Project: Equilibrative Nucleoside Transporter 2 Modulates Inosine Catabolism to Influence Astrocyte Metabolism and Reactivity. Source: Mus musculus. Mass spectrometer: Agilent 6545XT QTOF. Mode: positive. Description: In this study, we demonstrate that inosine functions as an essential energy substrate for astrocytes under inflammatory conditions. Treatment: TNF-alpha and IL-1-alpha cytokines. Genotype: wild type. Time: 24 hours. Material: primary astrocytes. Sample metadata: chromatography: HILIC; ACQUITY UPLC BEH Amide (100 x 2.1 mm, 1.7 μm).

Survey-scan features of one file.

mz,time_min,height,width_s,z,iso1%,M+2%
446.901,3.91,5.4e2,3,-,-,-
258.935,3.91,4.9e2,4,-,-,-
266.922,3.91,4.8e2,4,-,-,-
348.868,3.92,1.0e3,5,-,-,-
146.926,3.92,1.0e3,6,-,-,-
96.928,3.92,7.5e2,8,-,-,-
544.878,3.92,5.0e2,3,-,-,-
151.951,3.92,3.8e2,2,-,-,-
618.837,3.92,3.8e2,3,-,-,-
486.837,3.92,3.6e2,3,-,-,-
342.878,3.92,3.5e2,3,-,-,-
380.872,3.92,2.9e2,2,-,-,-
502.810,3.92,2.7e2,3,-,-,-
470.862,3.92,2.5e2,3,-,-,-
446.845,3.93,6.6e2,4,-,-,-
422.104,3.93,6.0e2,3,-,-,-
250.891,3.93,5.9e2,8,-,-,-
544.820,3.93,5.3e2,4,-,-,-
298.870,3.93,4.1e2,4,-,-,-
296.065,3.94,1.3e3,3,-,-,-
364.842,3.94,1.0e3,6,-,-,-
282.896,3.94,5.7e2,5,-,-,-
375.097,3.94,4.8e2,3,-,-,-
356.854,3.94,3.5e2,3,-,-,-
560.795,3.94,3.2e2,2,-,-,-
462.817,3.95,4.8e2,5,-,-,-
290.883,3.95,3.1e2,3,-,-,-
191.040,3.96,8.2e2,4,-,-,-
404.833,3.96,4.2e2,4,-,-,-
372.829,3.96,3.4e2,3,-,-,-
420.807,3.96,3.4e2,5,-,-,-
322.831,3.97,8.5e2,11,-,-,-
380.816,3.97,5.8e2,8,-,-,-
306.857,3.97,5.4e2,10,-,-,-
266.865,3.98,1.0e3,8,-,-,-
340.803,3.98,3.0e2,10,-,-,-
388.803,3.99,5.5e2,9,-,-,-
444.768,3.99,3.4e2,6,-,-,-
282.838,4.02,1.1e3,14,-,-,-
130.050,4.03,1.0e3,6,-,-,-
186.197,4.03,3.4e2,7,-,-,-
404.776,4.05,8.3e2,12,-,-,-
338.805,4.06,1.0e3,12,-,-,-
86.060,4.06,6.3e2,3,-,-,-
460.743,4.06,4.4e2,10,-,-,-
385.127,4.06,4.0e2,4,-,-,-
298.813,4.06,9.7e2,31,-,-,-
161.137,4.06,5.4e2,6,-,-,-
314.786,4.07,3.6e2,10,-,-,-
300.811,4.09,3.1e2,6,-,-,-
422.748,4.10,2.8e2,6,-,-,-
441.089,4.11,3.6e2,5,-,-,-
101.060,4.12,5.0e2,12,-,-,-
258.973,4.12,2.7e2,3,-,-,-
198.973,4.12,2.5e2,3,-,-,-
214.948,4.13,1.1e3,6,-,-,-
199.036,4.14,9.1e2,5,-,-,-
523.197,4.14,6.8e2,4,-,-,-
794.294,4.14,5.5e2,3,-,-,-
80.974,4.14,5.0e2,4,-,-,-
240.099,4.14,4.8e2,6,-,-,-
322.062,4.15,1.1e3,6,-,-,-
252.904,4.15,5.6e2,5,-,-,-
386.120,4.15,4.3e2,5,-,-,-
399.043,4.15,7.9e2,3,-,-,-
361.086,4.15,7.2e2,5,-,-,-
283.109,4.15,6.9e2,5,-,-,-
306.087,4.15,4.9e2,4,-,-,-
426.111,4.15,4.0e2,5,-,-,-
336.087,4.15,3.3e2,2,-,-,-
404.130,4.16,1.0e3,5,-,-,-
370.244,4.16,4.6e2,5,-,-,-
71.073,4.16,4.3e2,4,-,-,-
384.064,4.17,7.5e2,4,-,-,-
269.233,4.18,6.1e2,18,-,-,-
448.073,4.18,4.3e2,2,-,-,-
184.937,4.19,4.9e2,2,-,-,-
244.901,4.20,5.1e2,3,-,-,-
375.097,4.20,2.7e2,4,-,-,-
276.191,4.20,6.9e2,5,-,-,-
228.926,4.20,6.5e2,3,-,-,-
55.054,4.20,5.6e2,25,-,-,-
200.912,4.20,4.2e2,3,-,-,-
102.091,4.20,3.6e2,3,-,-,-
113.115,4.21,7.3e2,75,-,-,-
100.076,4.21,4.6e2,4,-,-,-
169.133,4.22,4.6e2,11,-,-,-
261.052,4.23,3.0e2,2,-,-,-
82.053,4.24,3.9e2,9,-,-,-
82.914,4.24,3.5e2,17,-,-,-
560.089,4.24,3.5e2,3,-,-,-
576.063,4.25,1.0e3,4,-,-,-
276.000,4.25,4.4e2,6,-,-,-
429.238,4.25,2.9e2,5,-,-,-
172.181,4.25,8.9e2,76,-,-,-
291.974,4.25,6.7e2,5,-,-,-
222.113,4.25,3.6e2,7,-,-,-
111.075,4.25,3.3e2,4,-,-,-
195.003,4.26,5.4e2,5,-,-,-
124.087,4.26,5.1e2,33,-,-,-
422.748,4.27,2.4e2,3,-,-,-
227.186,4.28,5.0e2,61,-,-,-
165.054,4.28,3.5e2,21,-,-,-
96.080,4.30,9.2e2,78,-,-,-
186.196,4.30,5.1e2,33,-,-,-
147.169,4.30,3.9e2,17,-,-,-
82.997,4.30,3.5e2,4,-,-,-
354.778,4.30,8.3e2,27,-,-,-
314.786,4.30,4.9e2,15,-,-,-
138.066,4.30,3.3e2,11,-,-,-
460.742,4.30,2.8e2,4,-,-,-
95.060,4.33,6.9e2,19,-,-,-
370.752,4.33,4.6e2,12,-,-,-
420.750,4.34,7.3e2,29,-,-,-
476.716,4.34,3.6e2,12,-,-,-
300.811,4.34,3.2e2,10,-,-,-
405.208,4.35,6.9e2,5,-,-,-
588.189,4.35,6.1e2,5,-,-,-
204.225,4.35,3.7e2,18,-,-,-
130.050,4.37,3.2e2,4,-,-,-
436.724,4.40,6.3e2,27,-,-,-
169.133,4.40,2.5e2,8,-,-,-
143.154,4.40,6.6e2,67,-,-,-
381.078,4.42,9.0e2,4,-,-,-
142.142,4.44,7.2e2,54,-,-,-
86.060,4.45,3.8e2,7,-,-,-
116.106,4.45,3.2e2,5,-,-,-
260.069,4.47,8.3e2,4,-,-,-
499.009,4.47,4.1e2,2,-,-,-
348.068,4.47,3.6e2,2,-,-,-
109.075,4.48,3.6e2,6,-,-,-
200.095,4.48,3.2e2,4,-,-,-
262.128,4.49,8.6e2,4,-,-,-
481.020,4.49,7.6e2,3,-,-,-
210.196,4.49,4.2e2,50,-,-,-
258.181,4.50,1.3e3,7,-,-,-
496.994,4.50,8.0e2,4,-,-,-
215.138,4.50,4.7e2,6,-,-,-
292.041,4.50,4.3e2,2,-,-,-
518.977,4.50,3.6e2,3,-,-,-
113.060,4.50,2.8e2,4,-,-,-
534.951,4.50,2.9e2,2,-,-,-
437.302,4.51,3.2e2,8,-,-,-
430.962,4.52,8.0e2,3,-,-,-
207.997,4.52,7.8e2,3,-,-,-
241.129,4.52,7.2e2,4,-,-,-
229.979,4.52,6.7e2,4,-,-,-
414.987,4.52,5.4e2,2,-,-,-
296.116,4.53,9.5e2,4,-,-,-
468.917,4.53,8.1e2,3,-,-,-
446.935,4.53,7.8e2,2,-,-,-
452.944,4.53,4.8e2,2,-,-,-
263.925,4.53,4.2e2,4,-,-,-
91.054,4.53,3.8e2,3,-,-,-
247.952,4.53,3.5e2,3,-,-,-
113.023,4.53,3.5e2,3,-,-,-
429.239,4.53,3.0e2,10,-,-,-
463.316,4.53,3.0e2,6,-,-,-
301.919,4.54,3.9e2,3,-,-,-
111.079,4.54,3.5e2,8,-,-,-
269.233,4.54,3.2e2,5,-,-,-
345.130,4.54,2.5e2,5,-,-,-
77.038,4.55,4.0e2,30,-,-,-
79.054,4.55,2.9e2,8,-,-,-
112.099,4.55,5.4e2,10,-,-,-
162.899,4.57,4.8e2,3,-,-,-
108.080,4.57,3.7e2,31,-,-,-
178.873,4.58,1.1e3,5,-,-,-
298.812,4.58,7.7e2,3,-,-,-
420.750,4.58,5.5e2,2,-,-,-
338.805,4.58,4.7e2,3,-,-,-
282.838,4.58,4.5e2,2,-,-,-
354.778,4.58,4.4e2,3,-,-,-
116.106,4.58,3.2e2,6,-,-,-
121.064,4.60,3.3e2,2,-,-,-
184.180,4.60,2.8e2,5,-,-,-
109.075,4.61,2.9e2,3,-,-,-
209.956,4.63,6.4e2,4,-,-,-
347.084,4.63,6.3e2,4,-,-,-
440.886,4.63,4.3e2,2,-,-,-
130.159,4.63,3.7e2,6,-,-,-
249.910,4.63,3.7e2,2,-,-,-
215.964,4.64,7.0e2,4,-,-,-
74.024,4.64,6.1e2,3,-,-,-
88.039,4.64,5.2e2,2,-,-,-
402.930,4.64,4.5e2,3,-,-,-
228.116,4.67,3.4e2,4,-,-,-
210.086,4.68,5.9e2,5,-,-,-
100.075,4.68,4.1e2,14,-,-,-
199.199,4.68,2.5e2,5,-,-,-
144.065,4.70,1.4e3,4,-,-,-
83.060,4.70,1.1e3,75,-,-,-
116.071,4.70,1.0e3,4,-,-,-
181.109,4.70,6.5e2,5,-,-,-
245.113,4.70,4.9e2,3,-,-,-
298.813,4.72,7.9e2,24,-,-,-
157.169,4.72,3.1e2,7,-,-,-
184.179,4.72,2.9e2,5,-,-,-
167.107,4.74,3.6e2,9,-,-,-
354.778,4.75,5.5e2,24,-,-,-
